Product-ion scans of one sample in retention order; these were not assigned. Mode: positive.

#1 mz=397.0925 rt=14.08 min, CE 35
176.9936 19
178.0840 10
266.9064 5
268.0012 9
306.0854 32
307.0967 100

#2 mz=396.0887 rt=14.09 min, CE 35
177.1080 25
267.0837 13
306.0310 100

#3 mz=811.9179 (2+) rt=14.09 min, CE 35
666.2957 12
667.0690 5
680.2412 51
681.0541 18
722.8025 12
723.5043 8
728.1202 5
736.7657 100
737.5151 42
788.5848 25
794.0914 9
802.2070 8
1065.5586 4
1066.5221 9
1164.5479 8
1165.5516 19
1166.5223 8
1222.6738 7

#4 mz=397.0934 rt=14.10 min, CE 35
160.1082 4
177.0479 18
178.1124 15
267.0041 5
268.0907 10
306.2113 41
307.1715 100
355.8899 4

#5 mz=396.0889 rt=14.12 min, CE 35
176.9986 26
208.9707 4
267.0040 11
306.0530 100

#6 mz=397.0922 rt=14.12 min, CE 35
177.0244 22
178.0080 14
267.0856 6
268.1361 10
306.0444 33
307.0607 100

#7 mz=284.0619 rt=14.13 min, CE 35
105.0180 7
116.0656 5
117.1306 11
144.9888 5
162.1372 33
163.1151 100
195.1074 26
238.0062 4
266.0923 6

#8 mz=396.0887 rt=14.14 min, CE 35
177.0040 24
267.0365 13
306.0841 100

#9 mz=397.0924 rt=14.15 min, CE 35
177.0485 19
178.1351 14
208.9586 4
267.0148 6
268.0417 12
306.0571 31
307.1170 100
355.9729 6

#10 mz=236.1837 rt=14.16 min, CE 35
151.1169 10
166.0957 100
221.1308 4

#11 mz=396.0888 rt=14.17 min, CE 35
177.1077 23
209.0499 4
266.9713 11
306.0392 100

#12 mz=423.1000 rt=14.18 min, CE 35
294.0483 100
348.0294 6

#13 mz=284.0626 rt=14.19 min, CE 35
105.0823 8
117.1154 9
145.0482 5
162.0468 25
163.1340 100
195.0039 22
238.0353 4
265.2452 5
266.1379 7

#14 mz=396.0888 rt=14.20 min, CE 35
177.0132 25
267.0477 12
305.9868 100

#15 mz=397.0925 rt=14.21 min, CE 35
177.0293 22
178.0959 11
267.0452 7
268.1054 10
306.0673 29
307.0865 100

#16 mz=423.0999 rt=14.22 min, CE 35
294.1022 100
348.2057 7

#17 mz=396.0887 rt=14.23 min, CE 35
160.0564 5
177.0609 26
267.0048 16
306.0277 100

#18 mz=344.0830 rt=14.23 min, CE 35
103.0038 5
149.1208 51
160.1380 6
178.0890 72
179.1093 100

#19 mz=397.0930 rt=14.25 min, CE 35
177.0043 20
178.0577 14
267.0881 8
268.0703 12
306.0757 35
307.0527 100

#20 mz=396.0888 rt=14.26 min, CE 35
177.0231 25
267.0463 13
306.1347 100

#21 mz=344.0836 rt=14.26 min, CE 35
103.0374 5
149.0891 45
160.0984 4
178.0195 61
178.9814 100

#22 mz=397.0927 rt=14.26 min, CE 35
177.0337 18
178.1143 11
267.1015 8
268.1293 13
306.0963 29
307.0427 100

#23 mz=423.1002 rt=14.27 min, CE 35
294.0471 100
348.0617 6

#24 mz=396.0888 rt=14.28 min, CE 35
160.0926 4
177.1277 27
208.9644 4
267.0356 13
306.0070 100

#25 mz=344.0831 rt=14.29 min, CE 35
103.0386 6
149.0546 52
160.1025 5
178.0916 75
179.0357 100

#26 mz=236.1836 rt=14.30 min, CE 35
151.1570 6
166.0712 100

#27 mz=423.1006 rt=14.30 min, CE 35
294.0823 100
348.1070 7

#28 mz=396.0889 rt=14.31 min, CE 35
177.0326 24
267.0319 16
306.0592 100

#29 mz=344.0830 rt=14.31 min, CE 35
103.1345 5
149.1037 47
160.0831 5
178.0010 62
179.1017 100

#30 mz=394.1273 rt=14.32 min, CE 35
230.0181 7
248.1187 11
265.0300 100
319.0642 5
330.1708 12

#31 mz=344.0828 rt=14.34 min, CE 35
149.0558 49
160.0670 6
178.1041 64
179.0498 100

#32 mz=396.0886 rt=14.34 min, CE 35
177.0992 25
266.2724 7
267.0396 17
306.0429 100

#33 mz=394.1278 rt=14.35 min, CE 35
230.0128 7
248.1240 11
265.0482 100
330.1895 9

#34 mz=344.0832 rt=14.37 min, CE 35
103.0507 6
149.0378 58
160.0495 7
178.0868 71
179.0717 100

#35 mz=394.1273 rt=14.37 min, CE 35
162.0500 5
229.9585 6
247.9991 12
265.0482 100
319.0398 5
330.1094 9

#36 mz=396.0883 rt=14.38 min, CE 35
160.0555 4
177.0900 26
208.9872 4
265.1389 4
266.0961 8
267.0479 34
306.0508 100
331.2785 4

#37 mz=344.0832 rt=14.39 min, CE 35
103.1285 7
149.0168 49
160.0462 5
178.0890 63
179.1110 100

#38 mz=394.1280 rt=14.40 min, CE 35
229.9975 6
248.0821 11
265.0460 100
330.2556 7

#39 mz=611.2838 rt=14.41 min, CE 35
195.2013 14
196.1508 5
365.0758 5
366.1160 11
368.1977 5
369.3055 9
397.1898 40
398.2378 93
399.2927 20
435.3655 5
436.1935 9
437.1379 14
448.1695 37
449.1763 100
450.2090 24
578.2762 26
579.3414 9
593.3287 4

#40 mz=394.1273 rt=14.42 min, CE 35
230.1380 7
247.1580 4
248.0570 11
265.0305 100
319.0521 4
330.2191 6

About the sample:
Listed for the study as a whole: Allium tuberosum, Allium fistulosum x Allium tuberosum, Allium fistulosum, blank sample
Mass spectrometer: LTQ-FT (Thermo Fisher Scientific)
Sample: organism: Allium fistulosum x Allium tuberosum; tissue: leaf; cultivar: Nakamidori
Title: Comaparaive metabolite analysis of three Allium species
